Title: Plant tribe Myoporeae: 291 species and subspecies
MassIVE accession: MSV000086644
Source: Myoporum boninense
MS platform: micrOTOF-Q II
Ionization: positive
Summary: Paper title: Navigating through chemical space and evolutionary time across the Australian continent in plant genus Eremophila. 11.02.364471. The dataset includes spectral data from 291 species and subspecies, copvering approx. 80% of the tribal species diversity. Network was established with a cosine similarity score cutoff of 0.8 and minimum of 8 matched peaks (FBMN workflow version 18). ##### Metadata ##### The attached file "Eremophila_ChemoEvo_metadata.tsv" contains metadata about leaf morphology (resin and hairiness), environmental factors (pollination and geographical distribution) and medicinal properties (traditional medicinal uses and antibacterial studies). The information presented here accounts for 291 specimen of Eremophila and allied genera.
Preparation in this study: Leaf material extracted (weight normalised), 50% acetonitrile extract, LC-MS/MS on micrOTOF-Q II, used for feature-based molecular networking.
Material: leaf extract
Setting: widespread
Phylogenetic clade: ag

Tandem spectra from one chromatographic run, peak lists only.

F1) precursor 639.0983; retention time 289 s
163.035;112
287.057;403
287.137;51
288.073;101
315.086;69
315.123;53
463.089;999
464.098;195
486.660;52

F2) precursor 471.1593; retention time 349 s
71.049;209
72.055;20
85.028;351
86.034;21
97.025;25
99.042;12
127.040;27
129.055;256
129.100;16
130.057;22
145.048;19
147.069;76
163.039;999
164.042;101
165.071;27
175.097;15
181.048;31
205.046;18
273.081;13
307.078;23
325.090;152
325.232;12
326.104;17
471.160;13

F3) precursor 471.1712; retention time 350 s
71.049;240
72.052;21
75.037;13
83.049;14
85.028;390
86.033;16
97.031;20
111.041;16
127.041;14
129.053;230
130.055;14
145.027;22
147.063;91
163.039;999
164.043;57
165.052;15
181.045;39
325.095;140
326.090;26
326.945;14

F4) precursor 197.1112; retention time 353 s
67.053;107
77.040;61
79.053;111
81.072;111
91.054;393
92.057;47
93.069;302
95.084;83
105.070;544
107.086;598
109.060;65
109.102;102
117.069;74
118.077;97
123.043;70
123.117;59
133.060;45
133.100;999
135.104;67
135.129;98
136.120;49
146.077;67
161.096;75
162.114;60
179.106;166
179.151;45

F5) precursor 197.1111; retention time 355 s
65.038;76
77.037;58
79.054;103
81.070;152
91.055;431
92.057;74
93.070;229
94.074;109
95.048;124
105.070;612
106.071;73
107.085;704
109.069;91
109.101;128
119.048;98
119.084;155
123.047;118
131.087;75
133.100;999
134.104;106
135.081;65
135.116;203
136.117;82
137.097;79
146.073;64
151.111;58
161.095;275
179.106;298

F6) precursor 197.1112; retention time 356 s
67.055;97
77.039;66
79.056;130
80.074;64
81.069;207
91.056;447
93.070;254
95.051;132
105.069;716
107.049;46
107.086;707
108.090;71
109.062;130
109.101;96
118.079;62
119.051;149
119.083;69
120.111;58
121.063;53
123.044;93
123.115;69
131.086;126
133.101;999
134.105;63
135.117;191
151.112;92
161.094;173
179.109;224

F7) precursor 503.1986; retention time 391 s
69.032;83
85.028;134
94.039;48
97.028;63
127.039;67
137.060;999
138.063;82
145.045;54
146.070;55
161.063;116
163.076;113
175.076;425
187.078;96
199.075;150
247.081;64
251.102;51
263.108;118
279.099;230
280.099;54
291.101;272
292.103;101
293.108;46
295.138;74
311.127;320
312.133;92
323.127;303
324.135;45
325.138;88

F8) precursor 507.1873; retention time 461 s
177.055;999
178.054;145
195.075;49
323.162;43
331.082;59
339.112;409
339.171;93
340.112;77

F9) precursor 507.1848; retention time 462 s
97.026;59
145.024;29
177.055;999
178.058;164
195.066;41
195.094;32
202.058;29
321.111;37
331.090;42
339.110;220
340.125;45

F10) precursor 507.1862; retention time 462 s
145.034;57
163.071;34
177.056;999
178.061;110
179.061;31
195.071;36
331.083;38
339.109;331
340.110;98

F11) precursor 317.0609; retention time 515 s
135.051;49
137.023;42
137.129;53
157.072;46
167.031;58
177.054;42
193.023;49
301.053;49
302.042;999
303.046;152
304.090;42

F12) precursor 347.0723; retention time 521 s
68.996;27
111.017;34
123.044;129
127.034;25
149.023;360
153.018;906
154.020;58
167.034;51
179.034;35
195.028;194
196.034;25
203.038;54
231.065;504
232.069;78
241.040;31
258.052;29
259.060;999
260.060;128
270.070;28
287.055;237
288.058;86
305.063;96
331.065;25

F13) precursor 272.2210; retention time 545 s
91.055;37
95.087;19
105.065;12
107.048;40
109.101;12
119.049;126
120.051;16
121.066;25
123.043;32
133.098;14
135.120;14
147.044;557
148.049;35
151.043;13
153.018;999
154.023;42
189.058;24
193.142;14
231.060;16
231.097;13
255.065;12

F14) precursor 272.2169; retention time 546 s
91.052;42
92.058;14
95.055;16
95.087;35
105.068;19
107.050;39
109.111;17
111.014;22
119.050;95
121.096;26
123.047;48
135.117;17
145.095;19
147.043;432
148.050;38
151.037;14
153.018;999
154.030;34
159.116;13
175.174;16
189.056;15
191.178;15
219.181;13
232.050;14
255.062;16

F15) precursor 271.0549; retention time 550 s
105.071;165
135.082;173
137.130;307
147.039;261
153.015;999
153.063;154
154.020;209
173.128;145
225.054;151
235.179;137
243.060;167

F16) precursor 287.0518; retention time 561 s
68.060;53
83.048;68
83.085;48
101.060;383
107.085;137
121.028;66
123.117;289
124.124;53
125.091;81
127.077;73
129.052;172
133.098;53
149.104;54
153.018;51
175.110;92
176.102;52
191.144;114
193.120;60
213.054;61
215.142;64
287.052;999

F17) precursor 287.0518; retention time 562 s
79.052;59
81.071;110
83.048;107
99.079;57
101.060;263
102.065;49
107.085;71
109.064;51
121.026;36
123.117;191
129.053;65
130.056;35
153.016;68
175.127;36
183.037;58
213.050;37
259.056;40
287.055;999

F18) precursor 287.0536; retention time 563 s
67.054;40
81.073;65
83.047;48
85.065;44
95.086;47
99.079;41
101.061;228
107.083;127
111.021;38
114.109;40
121.100;40
123.119;149
129.052;57
147.118;36
149.142;47
153.012;56
191.140;39
213.047;36
233.154;66
241.047;49
258.055;44
287.056;999

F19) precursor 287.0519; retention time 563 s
81.069;92
83.047;42
84.051;58
93.068;41
99.041;45
101.061;314
107.085;41
108.092;66
123.116;262
127.072;39
129.055;59
133.096;60
150.063;45
153.018;45
161.137;47
191.139;49
201.052;51
213.056;47
245.061;44
287.055;999

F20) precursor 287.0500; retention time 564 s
81.067;309
83.059;263
85.064;232
99.083;368
101.063;999
105.071;395
107.083;313
119.085;277
123.116;886
123.153;291
129.057;377
134.107;241
153.023;309
162.153;250
165.011;313
185.067;241
191.146;336
192.157;236
193.117;313
231.066;318
258.115;245

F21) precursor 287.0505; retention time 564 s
67.066;365
95.095;503
101.061;999
107.084;400
121.026;654
122.033;365
123.117;868
133.102;524
153.022;503
157.100;482
165.016;689
251.112;337

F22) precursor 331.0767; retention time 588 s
107.049;189
108.049;17
119.048;38
121.024;15
123.041;11
135.043;12
145.031;16
149.023;613
150.028;41
153.018;999
154.023;87
155.022;16
163.039;14
167.034;43
195.034;58
213.103;10
215.070;688
216.073;68
242.058;12
243.066;891
243.231;11
244.068;122
245.075;18
253.040;15
271.060;312
272.067;65
289.069;107
291.071;10

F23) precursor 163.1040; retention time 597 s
77.036;102
79.053;76
79.082;32
91.057;87
95.054;41
107.049;999
108.052;153
119.076;34
135.081;34

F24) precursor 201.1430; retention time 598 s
57.070;30
67.054;83
69.069;189
79.054;110
81.070;999
82.071;152
85.064;50
86.065;32
95.087;679
96.090;37
99.079;70
105.069;100
107.087;28
108.090;30
109.062;29
109.102;97
114.956;29
119.086;36
121.098;59
133.108;44
137.131;259
147.123;41
155.140;47

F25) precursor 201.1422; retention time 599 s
67.054;151
69.071;187
70.072;32
71.087;22
77.056;21
79.053;63
80.060;27
81.070;999
82.073;68
83.085;21
85.062;95
91.054;48
93.073;39
95.086;820
96.091;32
99.085;25
105.069;122
107.086;76
109.064;24
109.102;128
119.085;73
121.098;36
123.116;29
137.132;300
138.135;51
145.103;25
147.118;56
155.141;47

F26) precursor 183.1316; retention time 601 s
67.054;207
69.069;197
79.054;156
81.069;999
82.074;90
91.053;36
93.069;71
95.085;889
96.087;52
105.068;51
109.100;58
119.084;47
137.131;242
147.112;32

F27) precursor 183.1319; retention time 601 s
67.054;170
69.071;128
79.055;147
81.069;999
93.071;92
95.086;933
107.084;74
111.087;51
121.108;46
122.100;46
137.131;272
138.131;62

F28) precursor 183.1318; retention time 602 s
67.054;201
69.069;302
79.053;209
81.070;999
92.066;53
93.069;105
95.085;780
107.089;62
109.100;96
137.133;266

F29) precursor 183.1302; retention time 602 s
57.079;39
67.054;153
69.070;181
79.053;118
81.069;999
82.071;48
93.068;58
95.086;652
105.073;40
106.070;48
109.099;91
119.083;39
137.132;87
138.137;46

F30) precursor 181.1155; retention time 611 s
67.055;107
69.033;123
69.070;120
77.037;130
79.054;418
81.069;391
83.049;86
91.054;441
93.070;999
94.075;68
95.048;70
95.085;549
97.064;69
105.069;198
107.057;70
107.086;976
108.088;104
109.096;69
111.047;102
119.086;266
121.064;196
121.101;523
123.077;79
135.116;679
136.120;90
145.100;287
153.127;73
163.114;232

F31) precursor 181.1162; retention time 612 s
67.053;262
69.033;87
69.071;153
77.040;278
79.054;609
81.069;334
83.047;86
91.055;652
93.070;999
95.086;359
97.064;200
105.069;576
107.087;969
108.090;112
111.078;86
119.087;302
121.064;228
121.101;729
122.101;95
123.079;146
125.060;154
130.076;120
135.117;870
136.120;85
139.074;181
145.098;209
148.088;108
163.112;346

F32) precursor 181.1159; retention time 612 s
67.057;55
69.070;169
77.039;90
79.055;258
81.070;176
83.048;56
83.084;78
91.052;270
93.070;999
94.072;84
95.086;265
97.068;64
105.069;181
106.075;57
107.086;824
109.059;59
109.102;61
111.086;70
117.074;56
119.089;186
121.064;214
121.103;403
125.059;64
135.117;730
136.118;59
145.102;183
153.127;83
163.111;308

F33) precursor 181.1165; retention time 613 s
65.037;101
67.054;99
69.073;70
77.036;142
79.053;308
81.071;184
91.055;353
93.070;731
95.086;328
97.065;80
105.071;221
107.085;999
108.089;80
109.098;82
111.043;55
111.081;70
119.085;195
121.066;164
121.101;375
123.079;57
125.060;59
130.078;54
135.083;58
135.116;644
135.155;61
139.076;54
145.104;102
163.112;358

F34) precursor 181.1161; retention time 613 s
59.053;53
67.052;151
69.069;177
77.038;206
79.055;371
81.070;228
91.054;296
92.057;56
93.071;888
94.072;60
95.088;224
105.072;252
107.049;63
107.085;999
108.089;105
111.049;81
111.080;68
119.085;218
120.098;54
121.064;171
121.101;480
130.073;70
135.078;64
135.116;448
136.121;152
139.074;79
145.099;173
163.113;245

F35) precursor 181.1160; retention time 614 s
67.054;129
69.032;82
69.071;110
77.039;172
79.054;329
81.069;296
83.048;67
91.055;351
93.070;548
95.050;83
95.085;381
105.073;185
107.047;143
107.085;999
108.087;79
111.075;78
119.086;247
120.091;68
121.065;150
121.101;521
123.080;90
130.080;80
135.079;90
135.117;671
136.119;94
139.075;150
145.101;214
163.110;292

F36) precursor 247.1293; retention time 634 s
67.053;58
81.069;47
91.055;40
95.013;999
95.047;108
107.082;32
109.064;63
109.101;77
122.081;34
137.095;242
138.095;35

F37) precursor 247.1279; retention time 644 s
57.070;132
67.055;114
79.053;81
85.064;999
86.071;45
91.053;164
93.072;64
95.014;327
95.050;428
96.098;52
105.070;104
107.087;165
109.067;81
115.054;53
117.071;320
118.069;47
121.062;122
135.080;383
136.080;49
137.089;64
145.063;141
146.068;71
161.061;46
163.075;576
164.075;143

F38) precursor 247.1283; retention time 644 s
57.070;110
65.033;34
67.053;230
69.038;48
79.054;49
81.036;61
85.065;999
86.068;50
91.055;114
93.069;42
95.012;283
95.049;445
105.071;91
107.087;93
108.085;56
115.049;61
117.071;227
118.074;55
119.060;35
119.084;38
121.064;40
131.059;57
135.081;307
137.043;50
145.063;204
147.044;62
163.075;400
164.077;111

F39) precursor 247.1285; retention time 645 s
57.070;140
67.053;171
79.053;115
81.036;55
83.056;48
85.065;999
86.069;68
91.054;149
95.012;320
95.050;448
96.011;39
96.050;48
103.048;35
105.071;65
107.085;189
115.053;79
117.068;236
121.065;87
135.079;331
137.097;37
145.066;190
147.043;41
163.076;436
164.082;39

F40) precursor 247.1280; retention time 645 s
57.071;98
58.074;40
67.054;120
79.053;115
81.034;88
85.064;999
86.067;112
91.054;104
95.013;393
95.048;525
107.086;135
115.053;86
117.070;181
118.070;35
121.062;76
135.082;398
145.062;238
146.067;35
163.075;504
163.148;42
164.082;67

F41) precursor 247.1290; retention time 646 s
57.071;37
58.072;50
65.046;31
67.054;241
69.033;47
79.053;48
81.038;34
85.064;999
86.067;51
91.055;45
95.012;388
95.050;302
105.069;75
107.086;139
115.057;43
117.068;139
118.075;50
135.079;371
136.078;60
136.101;43
145.067;124
147.042;61
163.077;363
164.076;116

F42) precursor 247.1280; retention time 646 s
57.073;105
67.055;110
79.055;66
85.064;999
86.073;36
91.057;119
93.070;86
95.013;296
95.049;280
105.074;47
107.087;97
115.051;86
117.070;170
131.083;45
135.082;413
135.154;33
144.073;32
145.065;209
157.080;41
163.075;486
164.076;50

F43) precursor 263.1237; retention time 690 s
57.072;98
83.048;52
85.064;799
86.067;68
95.013;499
97.031;95
105.067;68
106.083;71
111.043;999
112.046;63
151.078;99
152.088;56
153.093;61
159.084;63
161.069;66
177.099;52
179.070;201
217.124;115
220.102;51
247.179;60

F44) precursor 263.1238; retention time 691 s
57.069;55
69.033;41
83.049;59
85.064;829
86.072;38
93.033;50
95.013;380
96.017;39
97.030;109
105.070;35
107.048;36
107.083;54
111.044;999
112.050;41
113.071;37
137.058;42
151.081;47
153.092;108
161.060;68
179.075;79
217.140;67
263.125;59

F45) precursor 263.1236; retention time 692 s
57.071;98
83.048;48
85.064;967
86.069;45
93.029;37
95.013;474
97.028;83
107.087;32
109.062;79
111.045;999
112.048;38
119.095;29
133.063;36
151.073;52
153.090;104
154.092;41
161.073;27
163.081;30
179.070;81
203.067;45
217.124;63

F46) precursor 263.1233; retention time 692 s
57.070;89
65.037;24
67.053;57
69.034;44
83.050;102
85.065;952
86.067;83
93.032;24
95.012;594
96.015;31
97.029;49
105.072;38
109.071;26
111.044;999
112.048;79
133.071;38
135.083;40
137.058;24
137.084;25
151.073;41
153.090;114
161.057;77
179.068;138
189.123;26
217.126;95
218.144;26
219.148;24
228.171;24

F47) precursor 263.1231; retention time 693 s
57.071;78
69.034;34
83.048;59
84.053;23
85.064;971
86.068;47
93.034;23
95.012;516
97.029;102
105.070;33
111.044;999
112.046;69
123.052;26
125.095;26
133.068;22
147.083;32
151.073;83
153.088;102
153.144;29
159.088;24
161.062;41
175.110;22
179.070;111
217.123;64

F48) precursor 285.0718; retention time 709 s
91.054;71
119.048;66
119.082;33
123.040;53
125.025;35
137.065;32
147.045;519
167.034;999
170.990;42
249.160;40
269.081;41
270.050;83

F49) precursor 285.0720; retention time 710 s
91.057;19
95.012;24
119.048;71
147.044;277
148.045;25
167.034;562
168.043;22
187.125;19
225.057;23
242.065;45
270.052;60
271.064;20
285.075;999

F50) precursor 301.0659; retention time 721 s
65.040;582
167.042;418
209.047;696
259.065;999

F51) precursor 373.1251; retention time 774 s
85.064;404
153.017;227
209.130;737
215.065;152
218.129;140
243.068;347
244.075;97
271.062;207
275.176;266
289.064;132
292.202;784
293.183;912
302.188;999
358.243;374
